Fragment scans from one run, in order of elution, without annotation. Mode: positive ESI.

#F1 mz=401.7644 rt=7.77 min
86.0948	7
124.9988	7
169.0178	6
184.0733	100
185.0714	7
216.9813	5
256.0033	12
258.0008	7
264.2666	6
272.9930	5
273.0176	6
273.9995	9
294.1410	5
321.2028	6
331.2113	8
337.2055	11
339.2108	8
357.2232	8

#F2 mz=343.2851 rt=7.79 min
82.0653	4
86.0930	3
98.9822	4
104.1080	2
124.9993	34
166.0627	2
184.0728	100
185.0775	7
236.2349	3
264.2203	2
264.2690	51
265.2387	2
265.2719	17

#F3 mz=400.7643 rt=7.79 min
98.9820	3
124.9977	11
163.0198	7
181.0515	3
184.0732	100
185.0763	7
216.9798	6
236.0494	4
255.0042	4
256.0009	9
262.2545	6
264.2705	5
272.9918	7
319.1994	3
331.2071	5
337.2077	15
339.2186	9
355.2195	3

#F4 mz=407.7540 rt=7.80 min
86.0940	8
102.0905	6
125.0004	11
155.0031	6
161.0088	6
162.9630	6
163.0158	27
174.9877	11
184.0733	100
185.0116	9
189.0067	8
199.0233	12
203.0241	9
258.0051	7
262.2506	8
263.2579	6
333.1498	7
335.1631	12

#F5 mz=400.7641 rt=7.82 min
86.0970	4
124.9985	9
163.0128	7
181.0510	5
184.0733	100
185.0765	5
214.9409	9
216.9768	10
256.0023	8
258.0024	10
264.2663	9
273.0121	6
274.0079	8
276.0006	6
319.1920	4
331.2177	5
337.2049	16
339.2234	14

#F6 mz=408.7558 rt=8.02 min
124.9978	26
131.0021	9
140.9827	11
163.0147	41
181.0311	11
184.0745	100
185.0773	18
189.0069	12
191.0026	8
199.0226	8
203.0244	15
216.9763	8
253.0858	8
262.2523	16
272.9984	8
274.0160	8
335.1677	13
343.1952	25

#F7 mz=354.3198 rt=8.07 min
82.0627	3
86.0988	3
98.9837	2
125.0000	17
184.0730	100
185.0733	6
236.2379	3
256.2608	2
264.2679	50
265.2712	9

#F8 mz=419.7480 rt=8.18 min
98.9804	9
124.9978	34
130.9966	10
140.9857	14
155.0018	9
163.0134	40
166.9934	9
169.0213	11
174.9888	13
184.0727	100
185.0064	11
189.0031	21
199.0262	9
203.0297	11
215.0224	10
229.0366	13
231.0296	9
265.0675	8

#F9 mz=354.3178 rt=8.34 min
91.0578	4
93.0719	5
125.0006	19
184.0736	100
185.0768	11
186.0775	6
236.8760	4
264.2332	4
264.2703	70
265.2745	13
266.2750	4

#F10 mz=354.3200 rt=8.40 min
82.0622	4
85.0476	4
96.0762	4
98.9861	11
114.0773	4
125.0008	17
166.1551	4
184.0334	4
184.0729	100
185.0755	6
264.2699	33
265.2735	17

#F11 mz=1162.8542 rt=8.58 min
125.0003	3
146.9791	6
184.0731	100
185.0773	4
198.0902	4
599.5030	3
601.5046	2
621.4554	2
723.4917	5
745.4796	3
760.5833	10
761.5894	6
782.5641	19
783.5695	11
784.5830	3
804.5538	2
806.5599	3
808.5759	2

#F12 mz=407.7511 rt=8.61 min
125.0005	15
163.0150	27
170.9948	8
174.9915	10
175.0128	6
177.0223	5
184.0730	100
185.0040	13
185.0775	12
186.0840	5
189.0058	23
189.9998	5
199.0297	9
213.0424	6
217.0193	6
262.2484	21
263.2676	5
355.1904	8

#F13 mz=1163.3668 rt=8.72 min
146.9800	6
184.0731	100
185.0763	5
577.5222	3
600.5083	3
723.4965	6
724.4960	2
745.4748	2
760.5852	13
761.5874	7
782.5717	19
783.5712	9
784.5755	5
786.6014	2
804.5442	3
805.5624	2
806.5795	3
808.5891	4

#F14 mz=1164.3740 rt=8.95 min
146.9810	8
184.0729	100
185.0768	6
198.0919	2
577.5159	3
599.5003	5
600.5014	3
723.4905	7
724.5106	3
749.5117	3
760.5855	11
761.5793	4
782.5621	17
783.5692	11
784.5717	5
786.6069	4
787.6022	3
808.5723	5

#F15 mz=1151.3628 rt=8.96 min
146.9798	10
184.0722	100
185.0768	8
577.5074	4
599.4742	3
599.5111	3
600.5181	5
697.4790	3
723.4767	6
724.5012	5
754.5225	3
756.5540	2
760.5800	19
761.5867	10
762.6031	4
782.5640	27
783.5733	14
784.5867	4

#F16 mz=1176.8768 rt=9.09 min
146.9821	5
184.0727	100
185.0743	3
599.5000	3
723.4906	9
724.4825	3
760.5868	13
761.5829	5
762.5957	3
782.5613	15
783.5656	8
784.5789	2
786.5982	3
806.5708	3
808.5838	5
810.5947	3
811.6018	3
832.5699	5

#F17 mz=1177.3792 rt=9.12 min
146.9815	8
184.0731	100
185.0763	6
198.0861	5
649.5191	3
723.4844	8
760.5862	11
761.5859	4
773.5107	3
782.5704	15
783.5745	7
784.5738	4
786.5980	3
808.5895	4
810.5893	5
832.5853	4
833.5917	4
834.5884	3

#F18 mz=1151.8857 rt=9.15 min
146.9803	8
184.0729	100
185.0771	4
599.5050	5
600.5015	2
723.4996	6
724.4991	2
760.5826	14
761.5876	10
782.5695	21
783.5702	9
784.5790	3

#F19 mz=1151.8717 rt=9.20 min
146.9826	8
184.0720	100
185.0764	8
577.5190	2
599.4995	6
600.4983	4
723.4909	6
724.4785	3
734.5687	2
760.5851	15
761.5921	7
782.5634	24
783.5681	13

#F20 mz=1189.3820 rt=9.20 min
146.9813	13
184.0726	100
198.0890	4
649.5054	3
723.4941	4
749.5045	3
760.5843	5
761.5842	5
782.5564	11
783.5834	6
784.5764	6
786.6005	6
808.5758	7
809.5829	4
810.5893	3
832.5795	5
833.5950	4
834.5860	5

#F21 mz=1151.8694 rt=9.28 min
146.9823	8
184.0725	100
185.0747	7
577.5251	4
599.5024	6
600.5065	4
723.4955	8
724.4998	3
760.5157	2
760.5820	18
761.5896	6
780.5538	4
782.5662	26
783.5770	15
784.5614	6

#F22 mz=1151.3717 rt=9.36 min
146.9812	6
184.0730	100
185.0767	5
577.5161	3
599.5007	5
600.5025	3
723.4932	8
724.4932	2
758.5751	2
760.5800	15
761.5894	8
782.5643	23
783.5622	8
784.5605	3

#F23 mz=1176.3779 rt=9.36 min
146.9799	10
184.0725	100
185.0745	7
599.5031	4
723.5032	6
724.5001	4
760.5880	10
761.5881	5
773.5076	3
780.5342	4
782.5671	14
783.5656	6
786.5969	3
808.5860	5
810.6042	5
811.6037	4
832.5769	5
833.5872	3

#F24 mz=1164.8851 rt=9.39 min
146.9833	10
184.0730	100
185.0739	4
577.5161	3
599.5016	6
723.4929	7
724.4862	3
749.5103	3
758.5583	3
760.5791	9
761.5905	5
780.5436	3
782.5657	18
783.5701	8
784.5738	4
787.6127	3
808.5820	7
809.5793	4

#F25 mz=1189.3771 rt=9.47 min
86.0974	4
146.9848	11
184.0729	100
185.0749	6
599.5070	6
723.4987	4
749.5161	3
760.5804	6
761.5796	3
780.5408	4
782.5712	15
783.5682	5
786.6028	5
808.5799	9
810.6053	5
832.5796	7
833.5864	4
834.5982	4

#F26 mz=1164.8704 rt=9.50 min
146.9815	12
184.0725	100
185.0780	7
198.0905	3
599.4961	6
625.5095	3
723.4897	6
724.4832	3
760.5823	12
761.5912	4
780.5513	6
781.5543	3
782.5583	18
783.5709	10
784.5718	4
808.5825	6
809.5804	3
810.5920	3

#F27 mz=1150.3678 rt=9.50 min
146.9819	11
184.0725	100
185.0800	5
198.0910	3
597.4806	3
599.4985	7
723.4811	7
724.4916	4
758.5642	5
759.5659	3
760.5834	11
761.5946	5
762.6010	4
780.5291	5
780.5595	5
782.5654	26
783.5707	10
784.5733	3

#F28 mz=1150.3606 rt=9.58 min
146.9816	9
184.0732	100
185.0752	6
577.5206	2
597.4806	3
598.4817	2
599.5057	3
721.4811	2
723.4890	8
724.4996	3
758.5625	4
760.5810	16
761.5848	6
780.5543	6
781.5528	4
782.5680	22
783.5714	12
784.5911	2

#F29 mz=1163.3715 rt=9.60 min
146.9808	9
184.0731	100
185.0749	6
577.5029	3
599.5043	6
600.5043	3
723.4928	8
724.5042	4
758.5687	4
760.5810	10
761.5924	6
780.5557	9
781.5456	4
782.5692	19
783.5682	9
786.5967	4
808.5936	6
809.5917	3

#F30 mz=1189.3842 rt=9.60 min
146.9792	12
147.0442	4
184.0715	100
185.0776	5
625.5182	7
749.5164	5
760.5748	8
761.5929	5
780.5471	4
782.5686	15
783.5745	7
784.5626	6
786.5884	6
787.6077	5
808.5780	11
809.5873	6
810.6121	5
832.5852	7

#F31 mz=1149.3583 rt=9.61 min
125.0004	2
146.9827	6
184.0725	100
185.0774	6
198.0901	2
597.4816	2
599.5045	5
721.4783	2
723.4930	8
724.5104	4
758.5691	7
760.5849	14
761.5829	8
780.5539	9
781.5545	4
782.5640	20
783.5720	13
784.5721	2

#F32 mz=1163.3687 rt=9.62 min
146.9813	13
184.0727	100
185.0754	5
599.5009	6
723.4911	7
758.5740	6
760.5846	11
761.5896	3
780.5508	5
781.5457	3
782.5646	17
783.5698	9
784.5815	2
786.6006	6
787.5945	3
808.5798	6
809.5911	4
810.5850	3

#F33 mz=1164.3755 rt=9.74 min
146.9790	8
184.0728	100
185.0768	7
577.5167	3
599.5022	4
723.4938	6
724.4955	6
749.5047	3
758.5664	3
760.5854	8
761.5944	4
780.5465	7
781.5504	5
782.5664	25
783.5731	11
784.5798	4
808.5908	5
809.5839	3

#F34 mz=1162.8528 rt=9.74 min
146.9827	13
184.0727	100
185.0789	9
198.0869	5
599.4970	5
723.4910	9
724.4990	4
749.5228	4
758.5651	4
760.5792	11
761.5737	6
780.5543	11
781.5609	4
782.5674	29
783.5761	9
784.5721	5
808.5843	9
809.5765	5

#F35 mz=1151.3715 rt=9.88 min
146.9820	5
184.0733	100
185.0776	7
597.4777	2
599.5003	7
721.4766	4
722.4815	2
723.4483	2
723.4933	9
758.5636	6
760.5816	19
761.5843	8
762.5859	3
780.5480	8
781.5494	4
782.5732	22
783.5721	6
784.5721	6

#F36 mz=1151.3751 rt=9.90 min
146.9809	9
184.0725	100
185.0744	9
577.5188	3
598.4844	2
599.5042	5
600.5029	4
721.4734	4
723.5030	4
724.5013	4
758.5717	8
759.5759	3
760.5846	13
761.5912	4
780.5571	7
781.5543	3
782.5644	17
783.5609	8

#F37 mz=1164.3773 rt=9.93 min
146.9804	10
184.0724	100
185.0771	6
597.4854	6
599.5005	7
625.5198	4
723.4910	12
724.4964	4
758.5645	5
760.5940	10
780.5655	8
781.5523	7
782.5627	26
783.5634	17
784.5660	4
786.5992	5
808.5599	4
808.5991	4

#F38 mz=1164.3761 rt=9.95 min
146.9817	28
184.0717	100
185.0753	8
599.4974	13
723.5005	15
724.4977	7
758.5707	6
760.5820	17
761.5974	9
780.5515	14
781.5631	9
782.5626	34
783.5641	13
784.5796	9
786.5903	6
808.5699	11
809.5784	5
810.6036	7

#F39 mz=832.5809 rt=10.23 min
86.0968	6
146.9805	16
184.0726	100
185.0770	8
239.0978	5
299.0585	9
355.0648	9
356.0717	6
359.0370	8
647.4907	5
649.5138	16
650.5216	7
651.5171	6
770.4552	9
773.5134	9
774.5447	6
775.5296	9
832.5753	12

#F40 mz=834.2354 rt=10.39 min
146.9807	23
149.0458	9
167.0511	12
184.0723	100
239.0943	32
240.0923	11
241.0850	9
281.0475	11
285.0125	13
299.0622	39
300.0608	12
355.0709	64
356.0702	27
357.0651	10
359.0340	16
415.0346	13
417.0287	12
649.5269	18

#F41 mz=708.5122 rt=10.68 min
383.1417	5
384.1331	5
439.2091	11
495.2641	100
496.2692	17
497.2664	7
497.2894	9
551.3289	89
552.3317	41
607.3018	5
607.3894	72
608.3967	31
609.4051	5
663.3715	5
663.4459	39
664.4545	24
665.4538	6

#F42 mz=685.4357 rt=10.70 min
685.2985	3
685.4334	100

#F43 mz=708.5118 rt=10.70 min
184.0737	9
277.2049	4
439.2045	18
440.2073	8
495.1954	4
495.2634	77
496.2702	24
497.2783	10
551.3291	100
552.3326	26
553.3302	6
607.3243	9
607.3884	66
608.3447	7
608.3909	32
609.3967	8
663.4539	41
664.4562	14

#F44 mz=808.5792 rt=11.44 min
95.0895	4
146.9814	31
184.0728	100
185.0754	13
625.5123	12
626.5063	6
749.5139	11
750.5103	6
806.5522	4
808.5700	10

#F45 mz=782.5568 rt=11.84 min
137.1295	5
146.9803	100
148.9801	6
184.0723	85
575.5037	11
577.5154	15
578.5220	9
597.4782	23
598.4604	6
598.5011	7
599.4969	24
600.4975	7
721.4807	12
723.4903	16
724.5067	10
725.4877	5
780.5482	18
782.5630	30

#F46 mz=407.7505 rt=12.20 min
86.0967	15
124.9996	43
131.0001	18
140.9843	16
157.0158	16
163.0144	79
167.0369	13
170.9938	21
171.0308	13
174.9902	35
181.0254	25
184.0733	100
185.0104	27
189.0043	57
191.0022	28
199.0259	18
203.0211	24
335.1671	18

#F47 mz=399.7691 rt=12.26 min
115.9617	13
124.9997	16
133.9709	19
151.9799	9
163.0148	28
181.0252	8
184.0726	23
216.9776	10
313.2052	15
319.1934	20
321.2107	14
331.2146	35
337.2043	100
338.2069	24
339.2192	70
340.2216	12
355.2134	11
357.2314	23

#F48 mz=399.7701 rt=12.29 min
115.9614	34
124.9991	20
133.9699	38
151.9796	17
163.0147	42
181.0249	14
184.0756	25
216.9793	13
247.9336	16
319.1937	24
321.2114	25
331.2156	31
337.2049	96
338.2088	18
339.2214	100
340.2253	22
357.2257	21
373.9664	14

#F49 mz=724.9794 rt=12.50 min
560.9969	5
582.0192	12
602.0213	9
617.9587	3
622.0336	5
663.9395	3
681.9611	18
683.9509	33
685.9380	7
701.9591	100
702.9589	16
703.8906	5
703.9609	48
704.9498	3
711.9543	15
712.9592	7
713.9456	6
724.9776	3

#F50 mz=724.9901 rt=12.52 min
582.0275	10
602.0347	7
622.0425	4
637.9459	5
661.9624	7
663.9692	4
681.9601	14
683.9654	24
684.9769	7
685.9468	5
701.8751	5
701.9742	100
702.9689	18
703.9714	46
704.9733	4
711.9688	16
712.9644	4
713.9703	13

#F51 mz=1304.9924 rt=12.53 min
622.0287	3
683.9660	24
684.9540	3
685.9487	5
701.9720	100
702.9749	14
703.9752	41
704.9713	6
711.9645	8
712.9694	2
713.9657	5
724.9870	3
1304.9762	13

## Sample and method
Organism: Homo sapiens
Instrument: maXis
Material: plasma
Project: S aureus infection biomarkers
MassIVE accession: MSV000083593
